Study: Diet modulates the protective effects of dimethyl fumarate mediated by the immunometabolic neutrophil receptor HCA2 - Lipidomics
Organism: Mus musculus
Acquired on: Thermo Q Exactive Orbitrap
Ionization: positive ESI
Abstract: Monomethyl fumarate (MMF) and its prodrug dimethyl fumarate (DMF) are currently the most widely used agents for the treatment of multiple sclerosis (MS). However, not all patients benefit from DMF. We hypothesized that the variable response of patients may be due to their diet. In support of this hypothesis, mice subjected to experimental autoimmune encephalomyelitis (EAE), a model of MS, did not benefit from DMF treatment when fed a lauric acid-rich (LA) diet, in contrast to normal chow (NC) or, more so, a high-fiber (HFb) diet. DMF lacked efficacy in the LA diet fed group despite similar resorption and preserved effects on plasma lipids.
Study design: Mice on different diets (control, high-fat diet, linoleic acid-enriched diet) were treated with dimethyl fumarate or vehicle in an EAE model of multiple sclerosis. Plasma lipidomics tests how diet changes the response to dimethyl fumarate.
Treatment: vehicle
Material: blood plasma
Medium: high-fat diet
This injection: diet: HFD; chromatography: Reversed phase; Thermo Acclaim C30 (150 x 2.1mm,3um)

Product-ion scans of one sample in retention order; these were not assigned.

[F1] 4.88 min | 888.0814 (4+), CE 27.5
peaks = [
    (309.2797,999),
    (2867.4392,168),
    (2452.3672,167),
    (2983.4509,157),
    (690.6566,137),
    (658.6175,135),
    (625.7723,129),
    (850.4081,126),
    (1064.1915,124),
    (716.3564,123),
    (283.2655,98)
]

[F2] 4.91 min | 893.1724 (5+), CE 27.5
peaks = [
    (309.2792,999),
    (310.2841,168),
    (3602.8604,108),
    (1168.8473,105),
    (3108.0898,101),
    (1590.7108,89),
    (371.2311,84),
    (914.3211,80),
    (404.8059,77),
    (307.2633,70),
    (308.4187,58)
]

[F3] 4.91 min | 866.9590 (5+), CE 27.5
peaks = [
    (309.2797,999),
    (310.2826,187),
    (307.2649,145),
    (1573.2095,123),
    (1230.4938,111),
    (3613.8333,105),
    (508.1675,98),
    (2415.8254,93),
    (1351.8828,90),
    (1293.5376,89),
    (734.1189,81),
    (327.9121,76)
]

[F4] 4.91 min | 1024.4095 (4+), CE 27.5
peaks = [
    (309.2787,999),
    (310.2834,288),
    (2357.5139,197),
    (508.1274,191),
    (307.2651,190),
    (1784.2271,189),
    (812.8837,171),
    (478.8869,167),
    (624.5590,163),
    (308.2706,148),
    (283.1716,127)
]

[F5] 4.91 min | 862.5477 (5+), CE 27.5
peaks = [
    (309.2796,999),
    (3376.8723,155),
    (2254.0103,151),
    (2173.7554,150),
    (1981.8298,136),
    (2758.8811,135),
    (862.5433,134),
    (2473.1853,134),
    (1883.8687,133),
    (636.0545,124),
    (1081.3130,121),
    (398.6420,120),
    (1414.5635,115),
    (310.2825,108),
    (307.2629,108),
    (795.3839,106),
    (494.1437,98),
    (380.0714,95)
]

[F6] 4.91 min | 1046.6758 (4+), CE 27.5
peaks = [
    (309.2797,999),
    (1515.6882,215),
    (2820.9578,213),
    (2129.2773,207),
    (1721.8098,207),
    (310.2836,202),
    (1895.3353,201),
    (427.6331,200),
    (1623.5417,190),
    (511.2043,176),
    (628.3653,171),
    (541.7333,154),
    (383.7808,138),
    (327.2034,135)
]

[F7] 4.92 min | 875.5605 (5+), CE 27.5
peaks = [
    (309.2805,999),
    (1592.9972,196),
    (508.1319,184),
    (1385.9323,170),
    (310.2838,167),
    (767.0163,154),
    (328.5558,127),
    (373.1721,119),
    (301.5743,114)
]

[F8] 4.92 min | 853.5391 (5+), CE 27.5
peaks = [
    (309.2800,999),
    (3082.6194,224),
    (310.2835,179),
    (2351.7434,167),
    (508.1383,165),
    (379.3152,137),
    (384.2240,113)
]

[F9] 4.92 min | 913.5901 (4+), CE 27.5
peaks = [
    (309.2809,999),
    (310.2826,253),
    (2470.9270,240),
    (1917.7598,232),
    (307.2627,166),
    (369.0081,162)
]

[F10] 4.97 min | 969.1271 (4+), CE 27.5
peaks = [
    (309.2794,999),
    (310.2831,250),
    (710.4249,130),
    (307.2640,119),
    (404.5653,114)
]

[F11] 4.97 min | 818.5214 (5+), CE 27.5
peaks = [
    (309.2794,999),
    (310.2841,298),
    (1634.8514,186),
    (508.1669,179),
    (1982.4608,178),
    (3505.4609,174),
    (1297.4116,162),
    (889.2246,148),
    (759.4567,140),
    (851.1287,136),
    (545.7714,127),
    (372.9420,117),
    (388.2837,113),
    (468.7513,113),
    (429.3114,107),
    (393.0286,105),
    (290.7765,103),
    (316.1454,93)
]

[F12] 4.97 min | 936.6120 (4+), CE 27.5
peaks = [
    (309.2788,999),
    (307.2638,193),
    (310.2831,164),
    (508.1509,159),
    (1641.7621,149),
    (919.9687,137),
    (283.1763,124),
    (520.0524,107),
    (283.2620,94),
    (261.0266,84)
]

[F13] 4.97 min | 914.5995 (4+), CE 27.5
peaks = [
    (309.2798,999),
    (310.2835,347),
    (1645.2765,171),
    (283.2649,165),
    (307.2647,162),
    (530.9897,126),
    (500.7965,123),
    (520.0629,107),
    (283.3901,107),
    (337.7895,102),
    (305.5884,97)
]

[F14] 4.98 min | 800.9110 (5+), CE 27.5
peaks = [
    (309.2798,999),
    (3108.6382,214),
    (3406.7742,209),
    (3740.1440,202),
    (310.2846,173),
    (462.0447,125),
    (283.2634,121),
    (384.0947,107)
]

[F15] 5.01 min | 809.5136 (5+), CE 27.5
peaks = [
    (309.2801,999),
    (508.0714,222),
    (2227.6047,206),
    (1152.3440,200),
    (872.4660,171),
    (663.2832,169),
    (310.2856,137),
    (409.4943,117)
]

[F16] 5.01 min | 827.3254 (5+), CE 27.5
peaks = [
    (309.2789,999),
    (310.2832,238),
    (283.2644,136),
    (1202.0077,105),
    (455.8848,104),
    (359.2616,86)
]

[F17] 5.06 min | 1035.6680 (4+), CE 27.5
peaks = [
    (309.2794,999),
    (310.2844,223),
    (1345.0636,152),
    (2423.1228,151),
    (1966.5546,130),
    (307.2655,129),
    (431.3318,127),
    (382.5165,111),
    (371.4680,99),
    (390.2278,96)
]

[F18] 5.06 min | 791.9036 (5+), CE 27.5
peaks = [
    (309.2788,999),
    (508.2003,234),
    (2983.6033,186),
    (337.2089,120),
    (358.9145,112)
]

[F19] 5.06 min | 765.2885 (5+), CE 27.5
peaks = [
    (309.2794,999),
    (1589.0846,502),
    (951.7833,488),
    (1194.2177,432),
    (471.8268,428)
]

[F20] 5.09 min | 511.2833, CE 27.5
peaks = [
    (142.9389,999),
    (91.9490,186),
    (350.1896,113),
    (247.3030,104),
    (386.4256,101),
    (86.8788,90),
    (86.9452,84)
]

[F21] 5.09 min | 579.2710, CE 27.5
peaks = [
    (164.9211,999),
    (184.0741,240),
    (142.9389,214),
    (91.9538,166),
    (104.1074,116)
]

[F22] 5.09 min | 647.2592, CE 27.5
peaks = [
    (164.9211,999),
    (232.9083,430),
    (142.9392,381),
    (91.9505,80),
    (462.0058,30),
    (350.2063,28),
    (90.9854,28),
    (93.1013,26),
    (147.0480,24),
    (85.9208,23)
]

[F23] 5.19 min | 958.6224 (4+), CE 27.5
peaks = [
    (309.2793,999),
    (310.2825,168),
    (307.2639,159),
    (371.2291,76),
    (283.1744,70),
    (415.2562,64),
    (413.3326,54),
    (453.5011,52),
    (384.9163,43),
    (276.0682,41)
]

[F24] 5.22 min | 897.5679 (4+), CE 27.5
peaks = [
    (309.2794,999),
    (310.2837,178),
    (283.2626,137),
    (1225.5823,115),
    (1585.8208,115),
    (1618.3870,112),
    (973.3830,104),
    (771.2866,103),
    (1087.4138,97),
    (955.6968,96),
    (1016.4398,89),
    (407.5625,86),
    (246.1160,74),
    (255.2124,68),
    (265.6712,62)
]

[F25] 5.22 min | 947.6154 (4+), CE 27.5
peaks = [
    (309.2793,999),
    (310.2831,218),
    (307.2644,91),
    (2101.0574,89),
    (3007.3862,87),
    (1247.9463,85),
    (1739.6115,84),
    (1586.4961,83),
    (1321.0948,83),
    (397.3546,69),
    (415.2556,69),
    (473.4254,58),
    (371.2251,58),
    (440.8090,56),
    (352.4130,55),
    (311.4071,53),
    (620.4712,53),
    (305.4818,50)
]

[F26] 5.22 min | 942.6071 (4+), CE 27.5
peaks = [
    (942.6088,999),
    (309.2809,268),
    (310.2828,104),
    (2816.4072,56),
    (771.2067,54),
    (1800.5609,54),
    (1869.6750,53),
    (792.4620,53),
    (508.2881,49),
    (376.6270,41),
    (447.8919,39),
    (452.1393,39),
    (332.0062,35)
]

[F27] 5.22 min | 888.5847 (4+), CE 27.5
peaks = [
    (309.2796,999),
    (310.2834,194),
    (3371.4722,70),
    (3105.4536,57),
    (893.3235,54),
    (1822.9784,53),
    (2733.4197,53),
    (507.9419,52),
    (880.7148,50),
    (311.2899,48),
    (646.2444,47),
    (508.0052,45),
    (307.2649,44),
    (659.7659,44),
    (283.1730,43),
    (300.6746,39),
    (246.8344,38),
    (283.2641,34)
]

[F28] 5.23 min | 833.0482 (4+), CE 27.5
peaks = [
    (309.2793,999),
    (310.2838,213),
    (307.2662,98),
    (2123.9209,80),
    (3285.2415,79),
    (283.2635,78),
    (1142.1294,71),
    (627.5845,55),
    (1054.2820,53),
    (463.2567,51),
    (537.1106,50),
    (239.1495,49),
    (248.7217,48),
    (253.4045,42),
    (281.4401,40)
]

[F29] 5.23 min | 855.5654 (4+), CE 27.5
peaks = [
    (309.2795,999),
    (310.2841,128),
    (307.2638,91),
    (508.2119,73),
    (1076.5129,61),
    (1598.8981,60),
    (1315.8834,57),
    (583.5232,52),
    (875.3777,52),
    (961.4966,50),
    (431.7411,45),
    (283.2649,41)
]

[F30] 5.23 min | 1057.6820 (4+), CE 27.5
peaks = [
    (309.2789,999),
    (310.2834,326),
    (3692.7275,184),
    (953.5303,173),
    (1487.4878,167),
    (1126.6959,160),
    (1254.9987,157),
    (595.3973,135),
    (594.7413,126),
    (400.9391,118),
    (335.5279,113)
]

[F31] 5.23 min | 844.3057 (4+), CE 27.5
peaks = [
    (309.2794,999),
    (310.2832,184),
    (307.2640,139),
    (283.2639,79),
    (795.9235,78),
    (1270.0349,77),
    (818.4979,76),
    (508.2696,73),
    (463.5479,70),
    (421.1542,63),
    (551.6624,61),
    (385.8911,58)
]

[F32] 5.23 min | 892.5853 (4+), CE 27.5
peaks = [
    (309.2798,999),
    (310.2827,135),
    (307.2638,119),
    (1207.7738,119),
    (283.2648,87),
    (578.1788,85),
    (486.3645,84),
    (771.5242,82),
    (570.7261,75),
    (275.9539,57)
]

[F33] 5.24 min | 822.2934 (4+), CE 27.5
peaks = [
    (309.2789,999),
    (310.2841,217),
    (2424.6362,113),
    (935.6446,101),
    (307.2648,99),
    (998.5995,94),
    (763.5660,91),
    (283.2654,89),
    (244.2312,64)
]

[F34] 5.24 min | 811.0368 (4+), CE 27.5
peaks = [
    (309.2794,999),
    (310.2829,216),
    (307.2644,214),
    (3077.4558,135),
    (3182.5957,132),
    (841.2158,123),
    (599.8049,101),
    (351.0573,91),
    (408.8478,88),
    (252.5876,73),
    (291.4637,71)
]

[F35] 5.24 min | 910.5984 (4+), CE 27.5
peaks = [
    (309.2793,999),
    (310.2825,139),
    (1270.4086,64),
    (587.0029,61),
    (766.4935,61),
    (473.5836,53),
    (307.2635,51)
]

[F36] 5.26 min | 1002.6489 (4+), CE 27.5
peaks = [
    (309.2797,999),
    (310.2837,230),
    (371.2281,72),
    (283.1752,67),
    (882.6694,65),
    (307.2648,59),
    (327.2036,58),
    (489.9588,53)
]

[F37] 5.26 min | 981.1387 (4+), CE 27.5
peaks = [
    (309.2798,999),
    (310.2846,206),
    (508.3239,84),
    (283.1767,75),
    (327.2068,57),
    (533.6061,56),
    (508.2525,51),
    (441.0920,50)
]

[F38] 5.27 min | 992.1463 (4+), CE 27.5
peaks = [
    (309.2796,999),
    (310.2814,234),
    (2592.6702,79),
    (1789.8063,66),
    (814.4388,61),
    (283.1749,57),
    (308.2692,50),
    (286.3209,42)
]

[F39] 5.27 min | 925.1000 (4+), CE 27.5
peaks = [
    (309.2794,999),
    (310.2842,256),
    (508.2553,134),
    (307.2656,97),
    (740.2505,97),
    (508.1869,90),
    (608.1685,87),
    (281.0721,80),
    (280.6989,79),
    (358.3913,78),
    (267.2729,71)
]

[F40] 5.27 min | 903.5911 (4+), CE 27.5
peaks = [
    (309.2794,999),
    (310.2837,165),
    (307.2637,116),
    (2915.0869,81),
    (2135.4563,81),
    (2884.8560,76),
    (1291.1930,76),
    (950.0746,72),
    (2916.4097,70),
    (1287.7642,68),
    (508.2414,65),
    (708.0958,60),
    (284.2715,59),
    (650.6205,59),
    (283.2614,58),
    (320.1187,54),
    (331.6627,50),
    (287.1462,49)
]

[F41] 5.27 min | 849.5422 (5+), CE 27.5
peaks = [
    (309.2797,999),
    (310.2837,276),
    (1300.8577,101),
    (708.5553,96),
    (757.4911,83),
    (407.9988,82),
    (987.7574,79)
]

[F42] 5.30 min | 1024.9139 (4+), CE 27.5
peaks = [
    (309.2798,999),
    (310.2839,193),
    (3596.0024,95),
    (1589.7993,86),
    (415.2567,86),
    (1310.5654,71),
    (610.6124,67),
    (327.2006,61),
    (752.8306,60),
    (409.0844,57),
    (458.8983,56),
    (503.3121,55),
    (289.2751,45)
]

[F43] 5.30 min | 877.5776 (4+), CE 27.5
peaks = [
    (309.2794,999),
    (310.2826,217),
    (307.2647,97),
    (2597.5581,69),
    (1586.5763,59),
    (2213.6560,57),
    (1866.4647,54),
    (508.2335,46),
    (782.6701,46),
    (549.2838,42),
    (366.0889,40),
    (245.1140,40)
]

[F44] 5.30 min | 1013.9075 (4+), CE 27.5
peaks = [
    (309.2797,999),
    (310.2816,219),
    (327.2051,62),
    (459.2864,51),
    (564.3530,40)
]

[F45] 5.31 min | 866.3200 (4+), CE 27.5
peaks = [
    (309.2796,999),
    (310.2832,136),
    (1256.6857,77),
    (1633.5697,76),
    (1862.3177,72),
    (2469.2864,70),
    (307.2643,61),
    (1769.5884,56),
    (794.0436,55),
    (283.2667,50),
    (580.6694,49),
    (365.4115,49),
    (252.3734,39),
    (239.9706,37)
]

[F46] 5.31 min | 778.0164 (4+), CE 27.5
peaks = [
    (309.2788,999),
    (1266.8568,136),
    (535.8327,134),
    (513.5659,116),
    (264.5383,104),
    (354.3333,103)
]

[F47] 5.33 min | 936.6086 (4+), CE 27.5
peaks = [
    (309.2794,999),
    (310.2835,239),
    (528.3056,121),
    (472.2461,103),
    (416.1823,101),
    (677.3636,93),
    (1759.1305,87),
    (2733.1357,80),
    (307.2628,78),
    (327.2020,77),
    (3376.2424,74),
    (587.9531,73),
    (582.2422,71),
    (417.1856,70),
    (911.4482,66),
    (732.4280,66),
    (644.0852,64),
    (471.2381,61),
    (416.0306,59),
    (435.2713,50),
    (446.6165,49),
    (278.8156,41)
]

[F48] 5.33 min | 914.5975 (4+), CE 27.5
peaks = [
    (309.2797,999),
    (310.2836,224),
    (307.2644,91),
    (3578.4519,78),
    (283.1732,67),
    (595.3336,58),
    (572.0229,55),
    (255.0822,55),
    (410.8572,50),
    (371.2312,47)
]

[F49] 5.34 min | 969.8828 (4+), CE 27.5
peaks = [
    (309.2794,999),
    (310.2828,145),
    (3778.7600,62),
    (327.2026,54),
    (283.1778,52),
    (1329.7623,47),
    (419.2262,44),
    (459.2820,43),
    (311.2911,43),
    (344.8354,39)
]

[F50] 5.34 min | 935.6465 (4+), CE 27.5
peaks = [
    (309.2794,999),
    (528.3047,452),
    (527.3002,349),
    (415.1758,303),
    (416.1801,292),
    (472.2437,288),
    (582.2418,210),
    (676.3615,208),
    (471.2391,208),
    (732.4218,206),
    (638.3078,200),
    (581.2366,195),
    (619.2930,162),
    (563.2274,128),
    (310.2836,123),
    (675.3602,116),
    (564.2325,109),
    (620.2966,106),
    (637.3006,104),
    (584.3658,77),
    (283.2645,76),
    (402.4556,75),
    (500.6864,70),
    (436.7051,70)
]

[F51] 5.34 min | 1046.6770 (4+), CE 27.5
peaks = [
    (309.2794,999),
    (310.2849,154),
    (825.5397,81),
    (1016.4736,80),
    (762.3484,76),
    (466.2857,68),
    (644.6943,66),
    (324.4344,63),
    (303.8633,49)
]
